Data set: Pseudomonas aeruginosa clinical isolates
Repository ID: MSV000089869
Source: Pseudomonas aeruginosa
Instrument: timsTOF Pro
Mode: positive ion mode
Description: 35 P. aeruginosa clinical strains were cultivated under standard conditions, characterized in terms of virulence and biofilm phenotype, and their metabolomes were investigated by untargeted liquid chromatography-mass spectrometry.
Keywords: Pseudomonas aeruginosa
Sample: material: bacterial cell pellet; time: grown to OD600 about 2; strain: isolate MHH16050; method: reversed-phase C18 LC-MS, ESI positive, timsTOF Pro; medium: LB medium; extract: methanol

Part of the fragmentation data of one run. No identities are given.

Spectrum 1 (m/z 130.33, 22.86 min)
m/z        Height
---------------------
50.85      122
74.72      240
86.62      108
87.57      175
88.62      736
130.33     999

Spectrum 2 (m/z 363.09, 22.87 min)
m/z        Height
---------------------
91.46      999
158.95     504
226.71     126

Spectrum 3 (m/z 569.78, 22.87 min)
m/z        Height
---------------------
91.46      477
158.95     206
224.70     50
226.71     999
227.71     40
569.44     67

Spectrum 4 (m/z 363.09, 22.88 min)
m/z        Height
---------------------
91.46      999
158.95     371
226.71     114

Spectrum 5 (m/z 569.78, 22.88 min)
m/z        Height
---------------------
91.46      579
156.95     47
158.95     289
224.70     61
226.71     999
227.71     61
294.75     34
534.62     88

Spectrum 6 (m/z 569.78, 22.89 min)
m/z        Height
---------------------
91.46      285
156.95     33
158.95     185
224.70     31
226.71     999
569.45     34

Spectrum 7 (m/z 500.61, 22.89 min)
m/z        Height
---------------------
91.46      965
156.95     31
158.95     872
160.99     32
226.71     999
227.71     48
499.11     34

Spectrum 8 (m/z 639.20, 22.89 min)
m/z        Height
---------------------
91.46      439
156.95     38
158.95     196
224.70     44
226.71     999
294.75     44
363.09     57
638.94     100

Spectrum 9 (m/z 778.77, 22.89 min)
m/z        Height
---------------------
91.46      750
98.51      33
107.30     34
156.95     94
158.95     178
174.04     32
226.71     999
227.71     49
292.74     81
294.76     76
363.09     174
364.10     38
429.68     38
431.72     81
442.22     33
778.55     33
778.66     43

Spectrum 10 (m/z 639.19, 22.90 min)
m/z        Height
---------------------
91.46      388
158.95     131
224.70     35
226.71     999
363.10     34
638.94     61

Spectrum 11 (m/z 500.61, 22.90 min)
m/z        Height
---------------------
91.46      825
101.47     35
158.95     653
224.70     41
226.71     999
227.71     53
292.74     34

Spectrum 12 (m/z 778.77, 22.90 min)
m/z        Height
---------------------
91.46      432
156.95     80
158.95     121
165.06     31
226.71     999
292.74     70
294.75     118
363.09     196
431.72     35

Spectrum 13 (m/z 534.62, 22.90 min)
m/z        Height
---------------------
59.82      23
86.62      32
91.46      54
101.46     14
111.35     23
126.14     21
158.95     77
159.95     21
159.99     14
164.98     25
173.04     16
174.04     15
200.76     23
202.84     19
202.93     16
222.89     20
224.70     25
225.91     29
226.70     70
239.92     15
250.91     23
267.96     13
294.74     16
329.16     16
405.86     12
418.90     14
447.37     12
460.53     12
464.54     18
475.76     15
532.59     13
532.64     21
532.71     21
534.62     999
534.64     195
534.75     127

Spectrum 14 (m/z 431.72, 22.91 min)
m/z        Height
---------------------
59.82      37
91.46      999
101.46     245
158.95     916
226.71     528
430.10     83

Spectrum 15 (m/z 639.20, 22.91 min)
m/z        Height
---------------------
91.46      396
156.95     46
158.95     229
226.71     999
227.71     38
638.94     66

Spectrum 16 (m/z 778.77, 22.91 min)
m/z        Height
---------------------
91.46      893
92.45      65
156.95     111
158.95     121
175.04     36
224.70     36
226.71     999
227.71     74
292.74     49
294.75     54
323.07     31
363.09     210
429.68     36
431.72     63
442.23     32
498.57     43
776.58     32
778.66     38

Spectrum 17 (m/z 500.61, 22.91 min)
m/z        Height
---------------------
91.46      999
156.95     30
158.95     683
226.71     829

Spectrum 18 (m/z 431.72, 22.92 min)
m/z        Height
---------------------
91.46      999
101.46     140
158.95     879
159.95     35
226.71     693
227.71     44
430.10     35

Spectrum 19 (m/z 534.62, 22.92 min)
m/z        Height
---------------------
71.74      33
89.56      17
91.46      51
93.44      16
99.50      31
101.47     44
105.43     26
118.32     24
120.25     33
132.23     24
133.14     28
137.08     21
158.95     47
174.03     28
188.92     19
200.76     19
202.83     19
209.84     20
226.71     85
265.94     26
308.02     28
322.17     19
342.26     16
349.35     16
378.61     15
442.24     19
461.55     18
467.53     19
476.59     28
504.64     23
532.67     16
532.70     78
534.49     18
534.62     999
534.65     102
534.75     146

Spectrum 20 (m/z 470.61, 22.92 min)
m/z        Height
---------------------
63.71      179
83.63      106
89.55      182
91.46      170
101.46     109
129.13     127
130.16     194
134.23     61
158.09     94
158.95     64
165.07     88
170.93     73
196.77     160
210.91     88
211.93     91
213.94     136
215.86     70
226.71     127
227.92     106
230.86     51
266.97     88
267.43     136
282.96     73
329.17     136
335.25     73
354.42     54
430.11     51
430.14     45
430.16     115
431.12     100
468.67     79
469.07     106
470.61     999
470.66     88
470.75     45

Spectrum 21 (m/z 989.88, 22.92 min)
m/z        Height
---------------------
81.58      42
91.46      999
109.43     32
156.95     79
158.95     515
160.94     33
162.91     43
172.93     32
174.04     41
174.94     33
175.96     49
208.81     39
224.70     55
226.71     389
228.71     31
292.73     42
294.75     62
319.15     33
344.13     35
363.09     211
364.11     51
365.11     60
431.72     475
432.73     75
437.83     33
452.03     35
470.61     45
494.96     48
498.58     126
500.62     94
559.57     36
569.77     77
570.80     60
637.13     52
639.20     37
683.35     46

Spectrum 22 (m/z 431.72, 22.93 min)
m/z        Height
---------------------
91.46      999
101.46     185
158.95     777
226.71     615
430.10     67

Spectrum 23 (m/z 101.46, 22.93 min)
m/z        Height
---------------------
58.83      179
59.82      999
60.79      84
74.72      82
101.47     65

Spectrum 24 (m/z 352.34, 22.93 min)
m/z        Height
---------------------
59.82      72
81.51      146
81.58      698
82.58      53
91.46      107
94.48      333
95.48      75
101.46     64
108.38     108
109.38     44
117.33     42
122.28     50
123.28     64
124.28     57
136.20     137
148.98     68
149.06     46
150.12     396
156.95     49
158.95     69
165.06     168
193.95     999
194.95     60
197.93     52
208.87     42
209.89     69
209.91     57
210.90     46
222.77     44
223.89     41
226.71     46
268.95     42
292.95     85
294.96     61
297.01     49
341.22     44

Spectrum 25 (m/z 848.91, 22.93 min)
m/z        Height
---------------------
87.56      36
91.46      999
156.95     159
158.95     249
162.02     30
226.71     900
230.84     32
292.74     58
294.75     30
363.09     195
364.10     37
431.72     250
432.74     32
500.61     36
569.78     59
573.69     43
846.79     37

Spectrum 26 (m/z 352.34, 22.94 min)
m/z        Height
---------------------
57.84      88
81.51      370
81.58      999
81.61      31
82.58      43
91.46      229
94.48      375
111.30     32
111.39     43
122.28     36
123.26     41
123.29     39
125.24     35
149.06     41
150.13     137
156.95     39
158.08     32
158.95     96
164.06     77
165.07     318
174.04     31
176.50     36
178.96     36
180.96     40
191.94     63
193.95     384
194.94     37
194.95     32
216.70     60
218.95     44
222.85     45
234.84     49
236.86     32
239.85     31
292.98     33
352.36     34

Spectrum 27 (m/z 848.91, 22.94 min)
m/z        Height
---------------------
91.46      999
156.95     159
158.95     249
159.94     31
162.02     53
226.71     929
292.74     96
294.75     82
296.77     33
308.77     32
363.09     411
429.68     42
431.72     219
545.31     32
789.15     32
831.24     32
847.08     31

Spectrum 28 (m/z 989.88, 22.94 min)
m/z        Height
---------------------
91.46      999
101.46     51
108.28     59
111.35     41
147.06     41
156.95     236
157.95     40
158.95     650
160.94     48
174.90     40
175.97     62
187.01     54
224.70     68
225.70     37
226.71     647
228.83     39
292.74     76
294.75     106
295.66     41
298.92     47
363.09     540
364.10     48
366.08     53
417.82     39
431.72     487
432.73     53
498.58     51
500.62     263
501.63     61
567.72     39
569.77     156
650.02     51
760.28     39
801.41     61
872.56     50
987.18     50

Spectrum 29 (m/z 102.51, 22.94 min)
m/z        Height
---------------------
58.83      147
59.82      452
60.81      27
60.81      33
72.73      62
73.73      31
74.72      206
102.43     17
102.51     999

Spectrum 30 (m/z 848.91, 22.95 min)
m/z        Height
---------------------
85.63      34
91.46      999
156.95     52
158.95     385
162.02     69
174.94     32
226.71     910
292.74     63
294.74     47
294.75     90
361.07     54
363.09     325
401.60     35
431.72     139
498.58     40
566.77     36
846.55     41

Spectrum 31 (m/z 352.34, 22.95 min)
m/z        Height
---------------------
81.51      106
81.58      999
82.58      33
85.60      32
91.46      113
94.48      215
95.45      45
108.38     174
109.43     56
122.29     72
123.29     43
125.18     34
129.31     47
136.20     121
148.98     36
150.13     176
156.95     54
158.95     80
163.11     44
164.03     33
165.06     237
166.01     40
191.94     88
191.96     51
192.92     45
193.95     896
194.95     121
204.91     48
209.89     116
216.69     39
221.91     32
226.71     39
227.93     33
251.92     34
350.33     33

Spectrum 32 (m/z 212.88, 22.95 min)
m/z        Height
---------------------
71.71      57
92.52      33
93.52      23
111.35     34
115.33     39
116.32     86
128.23     55
140.15     38
143.15     44
144.14     75
144.15     123
153.15     34
155.07     74
169.01     603
169.21     18
170.01     589
171.01     196
196.89     45
197.90     357
198.47     24
198.90     23
212.88     999

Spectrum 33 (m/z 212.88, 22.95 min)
m/z        Height
---------------------
78.63      37
93.51      41
96.52      39
116.32     38
118.31     33
118.32     33
120.32     32
128.23     47
144.14     38
144.15     90
145.15     51
154.06     42
155.07     45
155.08     68
168.01     89
169.01     999
170.01     350
171.01     68
197.90     310
212.88     748
212.92     30

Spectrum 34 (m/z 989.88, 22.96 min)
m/z        Height
---------------------
91.46      999
156.95     171
157.08     40
158.95     555
164.88     47
171.04     39
174.04     46
188.84     52
224.70     91
226.71     590
227.78     45
245.82     52
266.72     41
292.74     120
294.75     66
302.05     56
316.08     43
360.40     50
363.09     356
373.50     42
429.67     37
431.72     355
432.73     41
433.79     39
445.77     46
500.62     141
569.78     57
637.15     74
708.86     39
716.32     40
728.91     41
778.76     52
848.92     43
850.94     42
926.32     51
987.19     68

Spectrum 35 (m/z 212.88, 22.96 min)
m/z        Height
---------------------
59.75      57
60.79      70
66.74      60
89.53      42
115.32     55
117.32     79
128.23     45
129.23     52
140.15     26
142.15     63
143.15     179
144.14     34
144.15     202
145.15     46
152.07     55
153.15     49
155.07     64
156.08     46
169.01     816
170.01     513
171.01     91
196.89     52
197.90     410
198.90     72
212.88     999

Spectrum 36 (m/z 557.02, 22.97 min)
m/z        Height
---------------------
57.84      27
91.45      149
101.47     48
103.45     21
123.26     25
149.16     36
158.95     72
165.06     22
187.96     27
214.76     29
216.69     39
216.95     23
222.90     28
224.70     29
226.70     149
234.75     23
242.67     36
243.95     21
268.71     22
282.68     19
309.06     25
413.00     17
441.33     17
449.22     48
500.21     22
513.31     25
515.35     27
527.68     22
555.07     41
555.12     29
555.17     94
557.02     999
557.07     21
557.12     64
557.19     23
557.23     45

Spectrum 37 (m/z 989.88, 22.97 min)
m/z        Height
---------------------
91.46      61
140.17     31
158.95     228
174.85     33
226.71     999
227.71     122
228.71     49
242.67     34
294.75     69
341.51     37
361.07     31
363.09     123
431.72     113
499.81     31
500.61     40
569.77     178
639.19     157
708.86     178
848.92     65
952.77     31

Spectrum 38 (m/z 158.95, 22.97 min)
m/z        Height
---------------------
77.64      91
91.46      999
92.45      134
114.58     43
116.33     88
131.23     70

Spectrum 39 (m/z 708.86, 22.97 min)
m/z        Height
---------------------
91.46      510
156.95     50
158.95     193
224.70     35
226.71     999
227.71     59
228.71     30
292.75     33
363.09     112
708.68     72

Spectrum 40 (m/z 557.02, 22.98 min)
m/z        Height
---------------------
81.51      93
85.63      35
89.56      34
91.45      127
107.41     20
133.23     31
136.15     26
144.15     24
156.95     40
158.95     81
165.06     26
200.93     41
206.82     20
216.69     80
224.70     27
226.71     93
247.89     18
265.71     19
271.92     18
286.94     23
292.74     27
294.75     20
302.12     26
314.13     24
333.16     26
345.28     19
352.99     19
425.11     29
427.07     24
489.88     25
555.07     42
555.17     61
557.02     999
557.12     48
557.17     20
557.21     61
